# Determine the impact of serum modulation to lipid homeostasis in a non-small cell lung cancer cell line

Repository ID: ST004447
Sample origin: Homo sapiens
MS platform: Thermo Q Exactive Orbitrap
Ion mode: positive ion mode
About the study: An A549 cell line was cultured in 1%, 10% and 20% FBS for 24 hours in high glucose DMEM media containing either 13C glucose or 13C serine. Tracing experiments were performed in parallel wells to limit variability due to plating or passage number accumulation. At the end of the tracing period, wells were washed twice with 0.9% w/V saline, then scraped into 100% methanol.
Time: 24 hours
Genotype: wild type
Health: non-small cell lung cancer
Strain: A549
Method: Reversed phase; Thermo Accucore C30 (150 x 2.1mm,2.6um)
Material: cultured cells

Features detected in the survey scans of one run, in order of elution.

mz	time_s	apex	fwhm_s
239.106	5	9.1e5	71
261.088	10	1.7e5	45
299.061	16	1.3e5	42
817.425	100	3.3e5	11
642.323	100	1.6e5	16
622.306	101	4.7e5	16
303.143	102	1.6e5	32
382.279	102	1.5e5	16
324.201	102	1.2e5	37
440.321	103	2.7e5	21
362.217	103	1.6e5	14
322.185	103	1.3e5	10
442.337	104	3.5e5	13
378.212	104	2.0e5	16
498.363	104	2.8e5	16
556.406	104	2.7e5	11
500.379	106	5.0e5	11
558.422	106	7.3e5	11
672.488	106	1.6e5	14
528.374	106	1.3e5	22
355.069	106	1.2e5	29
616.463	107	6.7e5	13
614.447	107	2.1e5	13
271.169	107	1.3e5	30
225.043	107	1.1e5	24
484.348	107	1.3e5	22
454.337	107	1.3e5	28
283.069	107	1.2e5	22
594.160	108	1.1e5	13
299.061	109	1.7e5	25
389.111	109	1.3e5	25
674.504	110	5.2e5	14
732.546	110	3.8e5	16
371.101	110	2.0e5	30
267.171	110	1.4e5	32
396.295	111	2.5e5	27
338.253	111	1.8e5	24
730.530	111	1.1e5	16
223.063	112	2.2e5	24
733.549	112	1.3e5	18
297.082	113	1.7e5	26
554.176	113	1.3e5	26
341.108	115	1.7e5	25
602.447	116	1.3e5	21
646.473	116	1.1e5	20
790.588	116	2.3e5	19
514.395	116	1.1e5	25
848.630	119	1.3e5	21
395.156	123	1.2e5	13
645.272	124	3.2e5	23
269.138	124	1.3e5	5
239.127	127	1.3e5	6
206.130	127	1.1e6	23
303.113	127	1.5e5	14
247.173	127	1.5e5	19
236.167	128	5.0e5	24
267.031	128	1.7e5	16
234.161	129	5.6e5	23
204.123	129	4.9e5	22
242.099	129	2.5e5	16
519.241	129	1.9e5	24
219.142	129	1.5e5	18
411.093	129	1.5e5	32
344.170	129	1.4e5	25
209.073	130	4.5e5	22
306.154	130	1.7e5	22
343.136	130	1.2e5	21
232.154	131	6.5e5	25
217.104	131	3.5e5	21
211.088	131	2.9e5	22
311.110	131	2.6e5	19
407.167	131	2.2e5	19
425.178	131	1.8e5	21
389.250	131	1.5e5	19
218.138	131	1.1e6	24
291.120	131	3.0e5	17
215.125	131	2.5e5	21
302.159	131	2.5e5	26
239.089	131	2.3e5	19
210.050	131	2.1e5	18
226.951	131	1.8e5	16
355.136	131	1.8e5	19
314.159	131	1.8e5	23
255.120	131	1.7e5	20
293.099	131	1.6e5	16
221.117	131	1.5e5	31
349.125	131	1.5e5	14
240.180	131	1.5e5	21
223.094	131	1.4e5	16
226.045	131	1.2e5	16
246.170	132	1.2e6	24
283.102	132	9.1e5	20
339.141	132	9.0e5	20
279.120	132	8.8e5	19
309.130	132	8.1e5	19
297.130	132	7.2e5	19
253.104	132	5.2e5	19
395.167	132	4.1e5	19
265.104	132	4.1e5	18
363.177	132	4.0e5	21
220.118	132	3.8e5	23
260.149	132	3.7e5	25
337.125	132	3.6e5	19
281.099	132	3.3e5	16
269.099	132	2.6e5	19
297.169	132	2.3e5	8
402.212	132	2.1e5	28
372.201	132	2.0e5	29
446.238	132	1.9e5	28
393.151	132	1.9e5	20
323.110	132	1.6e5	18
296.118	132	1.5e5	17
342.160	132	1.4e5	17
423.162	132	1.1e5	12
553.262	132	1.1e5	9
429.209	132	1.1e5	15
256.154	132	2.1e5	24
367.136	132	2.0e5	18
345.131	132	1.7e5	30
469.204	132	1.4e5	15
301.140	132	1.4e5	31
319.115	132	1.3e5	13
353.120	132	1.3e5	13
249.109	132	1.3e5	15
216.922	132	1.2e5	13
379.136	132	1.2e5	15
333.130	132	1.2e5	14
277.104	133	3.4e5	20
329.156	133	2.8e5	22
437.178	133	1.4e5	21
273.167	134	1.8e5	26
408.222	134	1.8e5	40
451.193	134	1.7e5	20
261.130	134	1.5e5	16
280.092	134	1.1e6	20
353.157	134	9.6e5	20
290.159	134	9.0e5	25
267.120	134	7.6e5	19
295.151	134	7.6e5	20
348.201	134	7.3e5	28
332.206	134	6.7e5	29
339.178	134	6.6e5	22
272.149	134	6.2e5	23
385.183	134	6.0e5	20
374.217	134	5.8e5	29
283.115	134	5.7e5	18
411.198	134	5.6e5	20
439.230	134	5.6e5	23
379.172	134	5.5e5	20
365.157	134	5.3e5	20
335.146	134	5.1e5	18
288.180	134	5.1e5	27
343.172	134	5.0e5	20
321.130	134	4.8e5	19
327.141	134	4.6e5	21
307.151	134	4.5e5	19
409.183	134	4.5e5	20
351.141	134	4.2e5	19
292.175	134	4.2e5	26
321.167	134	3.9e5	20
248.149	134	3.8e5	26
427.230	134	3.8e5	23
259.113	134	3.6e5	22
299.146	134	3.3e5	19
346.186	134	3.3e5	26
332.170	134	3.1e5	26
307.115	134	2.9e5	18
401.214	134	2.7e5	20
257.138	134	2.7e5	28
443.225	134	2.6e5	22
278.159	134	2.6e5	25
377.157	134	2.5e5	19
285.130	134	2.4e5	18
391.172	134	2.2e5	19
243.122	134	2.1e5	26
267.159	134	1.9e5	10
388.196	134	1.8e5	26
405.188	134	1.6e5	23
263.124	134	1.6e5	19
313.125	134	1.6e5	18
465.209	134	1.6e5	19
288.144	134	1.5e5	26
357.151	134	1.4e5	13
370.192	134	1.4e5	16
246.133	134	1.4e5	16
259.154	134	1.3e5	30
337.204	134	1.3e5	4
417.188	134	1.3e5	26
299.109	134	1.3e5	11
229.107	134	1.2e5	15
258.133	134	1.2e5	14
535.215	134	1.1e5	12
274.164	135	1.1e6	25
367.172	135	1.1e6	22
337.162	135	9.8e5	21
355.172	135	6.8e5	21
281.135	135	5.9e5	19
327.177	135	5.4e5	22
316.175	135	5.3e5	27
262.164	135	5.1e5	29
